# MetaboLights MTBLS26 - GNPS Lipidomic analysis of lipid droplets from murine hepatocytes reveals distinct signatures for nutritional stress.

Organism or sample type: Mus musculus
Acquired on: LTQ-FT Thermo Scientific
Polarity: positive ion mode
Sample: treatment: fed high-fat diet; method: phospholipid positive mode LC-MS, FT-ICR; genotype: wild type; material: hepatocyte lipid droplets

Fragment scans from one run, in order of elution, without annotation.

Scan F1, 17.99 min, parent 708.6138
mass, I [%]
409.293, 8
411.226, 46
435.364, 5
437.277, 100
463.315, 52
465.317, 20
547.385, 99
575.500, 6
663.346, 17
691.461, 25

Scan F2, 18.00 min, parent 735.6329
mass, I [%]
183.980, 37
436.823, 9
437.419, 28
438.466, 15
463.396, 34
464.292, 51
573.475, 23
574.545, 100
700.422, 12
718.528, 64

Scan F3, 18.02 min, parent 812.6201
mass, I [%]
183.945, 100
465.290, 12
466.324, 18
512.299, 6
631.404, 5
650.408, 5
794.553, 10

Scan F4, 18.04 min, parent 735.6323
mass, I [%]
183.987, 15
437.340, 23
438.284, 27
462.297, 11
463.326, 32
464.359, 55
573.396, 23
574.406, 100
700.556, 14
718.490, 65

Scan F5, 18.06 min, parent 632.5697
mass, I [%]
264.224, 100
265.244, 82
266.227, 10
293.204, 27
349.242, 9
367.245, 9
557.518, 8
601.458, 12
613.469, 70
614.488, 29

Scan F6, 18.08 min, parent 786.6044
mass, I [%]
183.981, 100
311.205, 11
439.330, 49
440.328, 63
441.311, 10
464.325, 13
512.349, 13
624.425, 19
768.441, 32
769.404, 17

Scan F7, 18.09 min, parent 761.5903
mass, I [%]
183.974, 100
185.067, 14
439.309, 10
440.396, 16
464.496, 4
600.651, 10
744.422, 26

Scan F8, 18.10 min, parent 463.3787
mass, I [%]
120.968, 28
126.943, 46
134.968, 25
149.019, 23
163.021, 27
175.069, 26
201.038, 32
245.144, 42
263.141, 97
319.194, 100

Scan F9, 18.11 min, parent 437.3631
mass, I [%]
108.963, 14
120.967, 21
122.971, 14
126.935, 45
135.037, 29
136.979, 9
149.026, 15
201.061, 38
219.100, 35
237.102, 100

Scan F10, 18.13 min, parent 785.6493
mass, I [%]
293.143, 13
311.169, 23
312.175, 14
439.319, 85
440.337, 100
463.290, 18
464.328, 24
512.281, 17
624.465, 31
768.434, 60

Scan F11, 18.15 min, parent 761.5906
mass, I [%]
183.972, 100
184.974, 18
287.312, 7
439.414, 10
440.372, 9
463.275, 6
464.375, 6
599.269, 6
600.554, 12
744.486, 21

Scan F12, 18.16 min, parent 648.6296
mass, I [%]
264.226, 43
282.286, 13
284.329, 4
386.005, 6
442.230, 11
480.047, 5
592.460, 15
618.606, 17
630.468, 100

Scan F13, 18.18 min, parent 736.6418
mass, I [%]
437.344, 13
438.292, 10
439.285, 40
463.339, 47
464.355, 21
465.315, 31
574.436, 18
575.410, 100
701.654, 8
719.423, 36

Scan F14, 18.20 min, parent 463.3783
mass, I [%]
120.926, 27
126.943, 42
135.091, 25
149.026, 29
161.049, 24
175.067, 26
201.041, 27
245.144, 36
263.129, 100
319.202, 94

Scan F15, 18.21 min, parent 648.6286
mass, I [%]
264.277, 29
442.405, 6
618.563, 11
630.633, 100

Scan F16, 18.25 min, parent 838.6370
mass, I [%]
464.426, 92
491.289, 41
515.380, 42
526.375, 66
534.418, 59
552.492, 44
554.399, 65
653.404, 100
820.650, 80
821.762, 97

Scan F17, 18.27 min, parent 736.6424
mass, I [%]
437.333, 12
438.354, 8
439.334, 44
463.273, 64
464.335, 16
465.337, 35
574.451, 15
575.449, 100
701.441, 9
719.419, 34

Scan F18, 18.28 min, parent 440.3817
mass, I [%]
108.963, 45
109.979, 15
123.000, 23
124.004, 11
126.941, 100
127.963, 32
137.006, 14
221.094, 7
239.076, 53
240.072, 46

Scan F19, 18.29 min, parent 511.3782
mass, I [%]
128.951, 22
131.073, 28
144.959, 29
169.027, 28
171.079, 25
173.038, 22
185.033, 27
201.015, 100
293.116, 29
367.202, 27

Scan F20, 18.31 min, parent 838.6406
mass, I [%]
492.212, 27
526.308, 94
534.468, 32
552.426, 62
653.591, 27
778.576, 48
779.523, 46
802.636, 36
820.560, 100
821.536, 31

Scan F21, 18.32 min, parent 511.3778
mass, I [%]
128.918, 25
130.967, 29
144.952, 24
157.044, 30
169.007, 28
183.027, 27
185.106, 25
201.075, 100
293.158, 35
367.121, 25

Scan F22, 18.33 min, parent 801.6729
mass, I [%]
184.050, 100
185.086, 12
225.053, 9
473.346, 29
533.317, 33
545.522, 26
573.603, 18
576.584, 9
657.569, 37
755.594, 15

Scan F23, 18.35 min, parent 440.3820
mass, I [%]
108.966, 49
109.950, 12
122.996, 30
123.998, 10
126.942, 100
127.937, 27
137.013, 17
151.016, 9
239.026, 65
240.055, 39

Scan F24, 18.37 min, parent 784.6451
mass, I [%]
293.145, 14
311.155, 18
439.345, 100
463.310, 15
511.311, 14
623.413, 19
767.469, 29

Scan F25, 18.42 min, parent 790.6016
mass, I [%]
183.970, 44
351.141, 29
352.137, 17
439.358, 12
461.339, 33
462.265, 22
533.316, 54
534.297, 71
645.453, 40
646.436, 100

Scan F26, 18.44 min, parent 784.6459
mass, I [%]
293.153, 13
311.196, 18
439.319, 100
463.337, 11
511.310, 15
623.409, 19
767.529, 26

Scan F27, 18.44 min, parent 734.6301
mass, I [%]
261.171, 10
437.263, 35
439.427, 17
461.239, 15
463.424, 58
465.362, 10
573.443, 100
717.479, 61

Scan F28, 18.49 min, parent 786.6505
mass, I [%]
183.989, 93
312.171, 19
439.338, 64
440.333, 100
441.303, 38
465.330, 50
624.498, 18
625.428, 40
768.535, 21
769.525, 79

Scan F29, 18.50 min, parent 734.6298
mass, I [%]
184.008, 11
243.124, 7
437.300, 33
439.233, 7
461.393, 14
463.327, 69
465.319, 8
573.486, 100
699.705, 17
717.467, 45

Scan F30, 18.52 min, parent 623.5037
mass, I [%]
168.984, 12
170.972, 13
182.989, 13
185.019, 12
197.153, 12
201.069, 12
293.133, 24
313.192, 100
337.234, 25
367.173, 22

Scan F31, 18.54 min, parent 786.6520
mass, I [%]
183.996, 79
312.172, 20
439.335, 61
440.314, 100
441.328, 51
465.344, 71
624.496, 20
625.466, 51
768.516, 17
769.471, 98

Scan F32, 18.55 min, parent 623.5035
mass, I [%]
168.985, 15
171.126, 12
181.085, 11
182.991, 13
185.072, 13
239.043, 15
293.153, 24
313.222, 100
337.223, 25
367.192, 26

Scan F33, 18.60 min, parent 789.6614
mass, I [%]
183.960, 100
184.983, 12
351.148, 26
439.264, 10
461.319, 26
466.386, 8
533.285, 81
623.433, 11
645.416, 75
771.598, 11

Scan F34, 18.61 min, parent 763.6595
mass, I [%]
183.969, 54
440.373, 34
441.346, 38
463.398, 19
464.330, 25
466.456, 27
601.492, 20
602.621, 92
619.432, 31
746.385, 100

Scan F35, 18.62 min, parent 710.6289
mass, I [%]
411.251, 12
437.294, 76
438.464, 7
439.298, 48
464.385, 6
465.322, 32
548.305, 7
549.412, 100
693.416, 15

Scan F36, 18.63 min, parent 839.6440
mass, I [%]
465.561, 23
493.424, 31
535.484, 36
553.505, 22
557.328, 28
579.958, 19
583.517, 42
658.601, 37
677.577, 22
821.548, 100

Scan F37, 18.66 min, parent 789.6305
mass, I [%]
183.967, 100
184.976, 12
351.179, 27
439.326, 13
461.310, 29
466.323, 9
533.301, 74
623.403, 8
645.414, 74
771.527, 13

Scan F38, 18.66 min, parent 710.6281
mass, I [%]
411.299, 11
437.326, 67
438.313, 4
439.293, 59
464.438, 5
465.332, 35
548.531, 4
549.423, 100
693.347, 14

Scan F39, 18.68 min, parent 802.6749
mass, I [%]
184.045, 100
185.173, 22
520.587, 10
545.510, 12
575.467, 17
633.218, 27
633.721, 19
756.533, 19
760.005, 16
784.369, 28

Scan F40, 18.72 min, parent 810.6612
mass, I [%]
184.013, 10
293.123, 8
311.265, 14
465.329, 100
511.257, 16
649.413, 18
751.460, 13
793.513, 33

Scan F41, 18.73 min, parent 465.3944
mass, I [%]
108.985, 12
120.972, 15
126.913, 36
134.986, 22
149.008, 13
162.973, 8
201.060, 10
247.170, 25
265.163, 100
321.232, 14

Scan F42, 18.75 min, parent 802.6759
mass, I [%]
184.060, 100
185.087, 29
264.193, 37
488.497, 10
527.407, 9
573.525, 15
633.606, 67
784.456, 9
785.012, 13
785.710, 29

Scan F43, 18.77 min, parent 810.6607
mass, I [%]
184.142, 9
265.308, 5
293.169, 10
311.178, 13
463.501, 5
465.321, 100
511.316, 19
649.454, 13
751.342, 11
793.434, 34

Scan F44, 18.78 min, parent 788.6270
mass, I [%]
183.957, 100
287.145, 15
439.357, 15
440.334, 31
441.351, 22
465.382, 42
466.327, 65
626.462, 40
770.467, 95
771.451, 15

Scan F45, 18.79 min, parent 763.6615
mass, I [%]
183.973, 22
440.316, 29
441.276, 30
463.332, 19
464.355, 33
465.378, 21
466.460, 20
601.463, 20
602.465, 87
746.470, 100

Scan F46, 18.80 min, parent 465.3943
mass, I [%]
108.925, 13
120.954, 14
126.921, 36
134.988, 22
149.016, 13
163.018, 7
247.158, 27
265.187, 100
321.264, 13
391.292, 9

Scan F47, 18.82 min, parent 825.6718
mass, I [%]
487.289, 19
495.495, 32
543.495, 33
551.417, 19
569.560, 70
571.431, 57
645.577, 38
765.591, 38
807.557, 100
808.367, 46

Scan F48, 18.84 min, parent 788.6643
mass, I [%]
184.004, 100
287.143, 12
440.376, 22
441.340, 15
465.333, 33
466.355, 43
467.325, 13
626.438, 28
770.476, 57
771.481, 31

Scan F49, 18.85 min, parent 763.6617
mass, I [%]
183.984, 26
440.343, 29
441.328, 29
442.287, 19
463.407, 24
464.358, 38
466.349, 29
601.471, 35
602.474, 90
746.390, 100

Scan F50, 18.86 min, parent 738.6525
mass, I [%]
439.349, 25
440.341, 47
441.281, 32
463.341, 19
464.318, 55
465.340, 58
467.446, 17
576.457, 40
577.419, 100
721.433, 19

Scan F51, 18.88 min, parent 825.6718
mass, I [%]
311.324, 27
495.333, 32
543.516, 40
551.593, 21
569.587, 58
571.505, 71
727.682, 23
765.614, 40
790.532, 25
807.437, 100

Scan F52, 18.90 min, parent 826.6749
mass, I [%]
312.301, 44
496.501, 22
569.618, 73
570.693, 31
571.316, 15
588.584, 24
669.222, 23
767.347, 46
808.723, 100
809.494, 16

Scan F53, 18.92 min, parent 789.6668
mass, I [%]
183.986, 100
184.963, 11
351.163, 22
439.324, 12
461.290, 25
466.340, 11
533.286, 57
645.422, 56
771.375, 11
772.409, 19

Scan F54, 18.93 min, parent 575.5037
mass, I [%]
149.009, 21
163.092, 22
237.114, 24
239.024, 21
245.218, 24
263.165, 68
265.176, 32
313.194, 37
319.168, 100
501.421, 26

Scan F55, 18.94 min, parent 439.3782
mass, I [%]
108.950, 48
110.990, 6
122.993, 32
124.979, 8
126.910, 100
136.984, 14
150.996, 10
165.124, 8
221.092, 11
239.029, 81

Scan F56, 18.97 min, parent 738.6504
mass, I [%]
439.337, 26
440.378, 42
441.329, 37
463.333, 19
464.316, 54
465.337, 64
466.309, 23
467.341, 20
576.452, 48
577.427, 100

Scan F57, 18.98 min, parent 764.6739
mass, I [%]
441.290, 15
463.436, 16
464.297, 18
465.349, 36
466.405, 33
467.358, 19
509.385, 10
602.499, 45
603.448, 100
747.501, 79

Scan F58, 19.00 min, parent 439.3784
mass, I [%]
108.947, 52
110.973, 6
122.970, 38
124.934, 8
126.919, 100
136.994, 18
151.013, 12
165.026, 9
221.052, 11
239.045, 90

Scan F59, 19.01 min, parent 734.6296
mass, I [%]
200.921, 55
499.403, 37
573.141, 100
573.780, 85
577.716, 48
660.311, 25
699.818, 9
717.381, 98

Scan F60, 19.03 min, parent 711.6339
mass, I [%]
412.369, 12
437.337, 31
438.307, 61
439.351, 19
440.320, 37
465.281, 10
466.440, 22
549.432, 23
550.440, 100
694.349, 19

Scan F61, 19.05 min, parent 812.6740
mass, I [%]
184.057, 100
225.190, 9
313.322, 9
465.416, 24
466.329, 19
467.291, 58
511.475, 12
651.516, 12
795.180, 15
795.706, 50

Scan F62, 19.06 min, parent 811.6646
mass, I [%]
183.923, 27
293.215, 13
311.110, 29
464.767, 12
465.307, 100
466.290, 90
512.491, 19
650.443, 19
752.555, 21
794.639, 53

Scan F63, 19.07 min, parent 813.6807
mass, I [%]
183.975, 56
311.208, 23
465.344, 39
466.405, 45
467.366, 100
468.358, 60
651.524, 29
652.470, 32
795.522, 43
796.507, 84

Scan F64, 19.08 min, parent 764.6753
mass, I [%]
463.376, 18
464.313, 39
465.311, 43
466.386, 30
467.342, 26
602.493, 58
603.447, 100
729.498, 18
746.517, 21
747.467, 93

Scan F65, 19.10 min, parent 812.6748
mass, I [%]
184.000, 96
295.211, 10
312.236, 15
465.217, 27
466.418, 16
467.311, 100
491.347, 20
512.485, 8
651.236, 29
795.453, 62

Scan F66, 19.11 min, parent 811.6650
mass, I [%]
183.972, 17
293.136, 14
311.185, 17
312.107, 10
465.296, 82
466.314, 100
511.290, 11
512.332, 18
650.422, 21
794.503, 50

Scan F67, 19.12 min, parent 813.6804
mass, I [%]
183.967, 39
311.170, 25
465.330, 37
466.311, 40
467.350, 100
468.361, 75
651.399, 19
652.503, 38
795.546, 27
796.509, 99

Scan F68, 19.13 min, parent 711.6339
mass, I [%]
411.273, 9
412.326, 9
437.276, 35
438.340, 61
439.397, 21
440.356, 32
466.320, 19
549.479, 23
550.422, 100
694.403, 16

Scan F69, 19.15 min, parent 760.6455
mass, I [%]
269.148, 15
287.167, 29
313.254, 5
439.357, 100
487.346, 18
599.385, 23
743.422, 35

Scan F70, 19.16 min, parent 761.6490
mass, I [%]
269.185, 13
270.171, 10
287.124, 32
288.161, 22
439.330, 78
440.344, 100
487.286, 12
488.288, 22
600.436, 34
744.382, 67

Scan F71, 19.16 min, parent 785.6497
mass, I [%]
239.252, 10
312.014, 19
428.507, 15
439.310, 59
440.458, 100
512.170, 20
576.411, 10
623.708, 14
624.448, 24
768.495, 28

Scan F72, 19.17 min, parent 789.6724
mass, I [%]
183.972, 100
184.971, 12
466.321, 14
467.352, 22
468.346, 12
627.470, 11
628.467, 14
645.453, 10
771.576, 13
772.492, 36

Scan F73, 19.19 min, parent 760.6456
mass, I [%]
203.054, 4
269.170, 14
287.128, 31
313.201, 4
439.301, 100
487.323, 20
599.423, 23
743.390, 37

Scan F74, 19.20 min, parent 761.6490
mass, I [%]
269.169, 15
270.163, 12
287.133, 34
288.188, 25
439.327, 80
440.338, 100
487.346, 12
488.302, 21
600.425, 32
744.410, 59

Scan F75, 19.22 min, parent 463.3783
mass, I [%]
120.967, 30
126.918, 40
134.970, 26
149.021, 24
163.009, 30
175.012, 27
201.061, 30
245.148, 40
263.140, 96
319.194, 100

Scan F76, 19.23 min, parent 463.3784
mass, I [%]
120.944, 24
126.962, 38
148.996, 26
161.045, 22
163.038, 24
175.025, 27
201.050, 27
245.148, 39
263.136, 85
319.228, 100

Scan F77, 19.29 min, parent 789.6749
mass, I [%]
183.961, 100
184.959, 19
466.348, 11
467.382, 18
468.384, 14
490.274, 6
533.263, 6
628.454, 16
754.434, 8
772.496, 33

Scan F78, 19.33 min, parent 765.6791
mass, I [%]
327.136, 10
439.332, 13
461.286, 37
465.353, 11
466.320, 11
509.277, 100
603.429, 13
604.481, 19
621.420, 94
748.481, 17

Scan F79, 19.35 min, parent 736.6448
mass, I [%]
263.167, 5
437.308, 9
439.307, 69
463.361, 82
465.326, 28
575.433, 100
719.359, 9

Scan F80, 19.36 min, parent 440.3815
mass, I [%]
108.969, 52
109.955, 12
122.963, 28
124.981, 8
126.919, 100
127.942, 25
137.009, 16
151.027, 8
239.017, 62
240.040, 38

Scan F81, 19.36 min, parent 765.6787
mass, I [%]
327.115, 10
439.324, 13
461.301, 38
465.363, 10
466.297, 13
509.305, 100
603.500, 11
604.493, 21
621.417, 89
748.483, 21

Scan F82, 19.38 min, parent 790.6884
mass, I [%]
183.946, 100
184.954, 25
185.977, 7
466.313, 8
467.276, 10
468.412, 11
469.457, 10
628.592, 11
629.484, 16
773.488, 42

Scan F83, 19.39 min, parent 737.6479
mass, I [%]
438.296, 9
439.346, 37
440.336, 48
463.314, 39
464.317, 60
465.316, 14
466.317, 21
575.462, 27
576.429, 100
720.426, 13

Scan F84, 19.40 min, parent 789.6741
mass, I [%]
183.940, 100
184.973, 18
465.245, 7
466.285, 8
467.384, 10
468.332, 10
627.445, 6
628.422, 17
754.636, 4
772.486, 35

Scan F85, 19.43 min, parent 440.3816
mass, I [%]
108.937, 48
109.966, 13
123.001, 24
124.929, 8
126.958, 100
127.928, 27
137.033, 16
150.978, 9
239.028, 58
240.068, 41

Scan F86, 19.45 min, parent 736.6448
mass, I [%]
263.126, 5
437.313, 11
439.320, 64
463.318, 84
465.303, 30
575.395, 100
719.442, 10

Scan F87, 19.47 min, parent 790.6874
mass, I [%]
183.988, 100
184.961, 29
466.267, 11
467.329, 25
468.360, 35
469.355, 19
491.385, 11
628.396, 17
629.459, 42
773.479, 84

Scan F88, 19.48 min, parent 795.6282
mass, I [%]
196.978, 100
311.208, 22
467.331, 22
599.527, 20
611.499, 14
651.524, 15
713.452, 16
763.534, 26
764.689, 16
777.500, 20

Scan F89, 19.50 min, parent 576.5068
mass, I [%]
149.008, 35
163.003, 28
237.108, 27
263.146, 82
264.181, 39
265.174, 39
313.209, 34
319.172, 100
320.235, 69
502.426, 29

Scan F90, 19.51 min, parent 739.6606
mass, I [%]
439.358, 25
440.347, 40
441.331, 22
442.318, 14
464.331, 15
465.342, 63
466.321, 73
577.421, 44
578.454, 100
722.412, 20

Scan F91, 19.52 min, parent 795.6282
mass, I [%]
197.027, 100
311.198, 26
467.322, 29
599.602, 15
611.600, 13
651.461, 14
671.408, 12
763.505, 23
764.561, 12
777.607, 23

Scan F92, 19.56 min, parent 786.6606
mass, I [%]
184.062, 18
269.102, 13
287.173, 19
313.143, 16
339.198, 8
439.267, 49
465.301, 100
487.464, 22
625.551, 39
769.370, 63

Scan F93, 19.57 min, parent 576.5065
mass, I [%]
237.139, 33
239.144, 29
245.128, 31
263.118, 73
264.155, 42
265.143, 36
313.220, 34
319.205, 100
320.204, 76
502.450, 37

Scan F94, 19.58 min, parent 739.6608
mass, I [%]
439.345, 26
440.347, 37
441.311, 17
464.335, 15
465.337, 56
466.284, 69
576.365, 11
577.434, 33
578.444, 100
722.375, 20

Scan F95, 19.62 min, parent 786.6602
mass, I [%]
183.921, 12
269.278, 14
295.211, 9
389.478, 6
439.289, 85
463.077, 8
465.373, 100
467.368, 6
625.466, 35
769.479, 44

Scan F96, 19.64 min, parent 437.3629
mass, I [%]
108.975, 16
120.978, 23
122.998, 13
126.915, 49
135.008, 31
136.992, 10
149.002, 16
201.036, 31
219.099, 35
237.105, 100

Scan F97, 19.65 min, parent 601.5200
mass, I [%]
163.095, 26
245.147, 28
263.151, 74
265.172, 96
313.203, 66
319.208, 100
339.258, 47
345.254, 78
527.463, 47
545.419, 28

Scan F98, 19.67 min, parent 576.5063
mass, I [%]
148.995, 24
163.022, 24
239.081, 25
245.187, 31
263.111, 64
264.165, 32
265.173, 25
313.229, 32
319.186, 100
320.240, 56

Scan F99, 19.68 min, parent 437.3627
mass, I [%]
108.953, 16
120.973, 24
122.978, 13
126.949, 48
134.989, 28
136.947, 10
149.036, 15
201.001, 38
219.114, 38
237.131, 100

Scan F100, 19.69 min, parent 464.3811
mass, I [%]
120.967, 32
126.936, 55
149.028, 30
163.037, 36
201.052, 28
245.122, 36
263.145, 94
264.158, 39
319.201, 100
320.214, 52

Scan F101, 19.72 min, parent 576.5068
mass, I [%]
135.021, 25
149.019, 24
163.020, 25
245.190, 30
263.153, 68
264.139, 35
265.207, 35
313.253, 28
319.213, 100
320.224, 61

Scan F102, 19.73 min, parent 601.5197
mass, I [%]
149.025, 23
163.029, 25
245.143, 25
263.181, 63
265.143, 75
313.221, 56
319.210, 100
339.260, 44
345.215, 55
527.426, 44

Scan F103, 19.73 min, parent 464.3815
mass, I [%]
120.966, 33
126.932, 52
134.992, 29
149.026, 28
175.053, 29
245.176, 38
263.138, 93
264.142, 32
319.192, 100
320.226, 47

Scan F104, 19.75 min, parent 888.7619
mass, I [%]
337.286, 12
504.223, 10
545.575, 23
569.496, 22
573.638, 18
611.600, 17
612.867, 10
621.242, 12
623.367, 11
873.679, 100

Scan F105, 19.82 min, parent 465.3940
mass, I [%]
108.961, 12
120.963, 15
126.966, 38
134.993, 23
149.026, 13
163.035, 8
247.154, 26
265.155, 100
321.240, 14
391.326, 8

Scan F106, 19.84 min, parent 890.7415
mass, I [%]
311.354, 8
547.373, 32
571.337, 16
573.448, 54
595.373, 21
597.432, 20
621.500, 12
636.575, 9
857.691, 9
875.517, 100

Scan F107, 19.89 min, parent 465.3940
mass, I [%]
108.953, 13
120.960, 15
126.928, 37
134.979, 20
149.017, 15
162.966, 7
201.037, 8
247.146, 27
265.175, 100
321.220, 10

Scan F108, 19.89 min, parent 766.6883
mass, I [%]
464.324, 17
465.348, 51
466.306, 91
467.362, 90
468.355, 19
469.446, 14
603.481, 16
604.474, 59
605.470, 100
749.448, 50

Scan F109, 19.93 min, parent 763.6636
mass, I [%]
439.391, 15
463.226, 18
464.322, 38
466.265, 29
489.344, 19
490.393, 27
601.415, 28
602.445, 93
728.507, 20
746.427, 100

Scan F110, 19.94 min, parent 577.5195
mass, I [%]
134.995, 13
149.015, 12
163.046, 12
239.074, 30
247.262, 28
265.156, 100
313.184, 16
320.190, 14
321.237, 17
503.442, 17

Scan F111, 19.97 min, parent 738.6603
mass, I [%]
439.326, 50
464.391, 6
465.356, 99
576.510, 4
577.430, 100
721.404, 14

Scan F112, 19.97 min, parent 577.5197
mass, I [%]
134.957, 13
149.020, 13
151.001, 11
239.042, 36
247.169, 23
265.152, 100
313.221, 20
320.242, 11
321.205, 17
503.496, 18

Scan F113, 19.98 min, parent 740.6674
mass, I [%]
439.326, 16
440.325, 39
441.300, 29
465.363, 29
466.341, 75
467.359, 74
577.437, 10
578.489, 52
579.449, 100
723.406, 22

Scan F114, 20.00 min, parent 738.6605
mass, I [%]
439.313, 49
464.387, 4
465.322, 100
576.582, 6
577.430, 96
721.512, 10

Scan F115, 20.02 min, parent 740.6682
mass, I [%]
439.325, 16
440.333, 37
441.321, 31
465.384, 27
466.341, 73
467.335, 73
577.488, 9
578.499, 51
579.459, 100
723.436, 18

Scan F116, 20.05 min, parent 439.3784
mass, I [%]
108.983, 52
111.012, 7
122.984, 30
125.079, 9
126.918, 100
137.022, 17
150.993, 9
165.112, 7
221.049, 11
239.047, 83

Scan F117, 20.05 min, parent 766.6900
mass, I [%]
464.357, 22
465.332, 63
466.302, 100
467.330, 51
468.372, 20
603.454, 18
604.486, 81
605.470, 56
748.424, 21
749.390, 24

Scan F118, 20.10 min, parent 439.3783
mass, I [%]
108.938, 52
110.957, 6
122.950, 29
124.936, 11
126.952, 100
137.004, 19
150.993, 12
165.115, 7
221.070, 11
239.036, 89
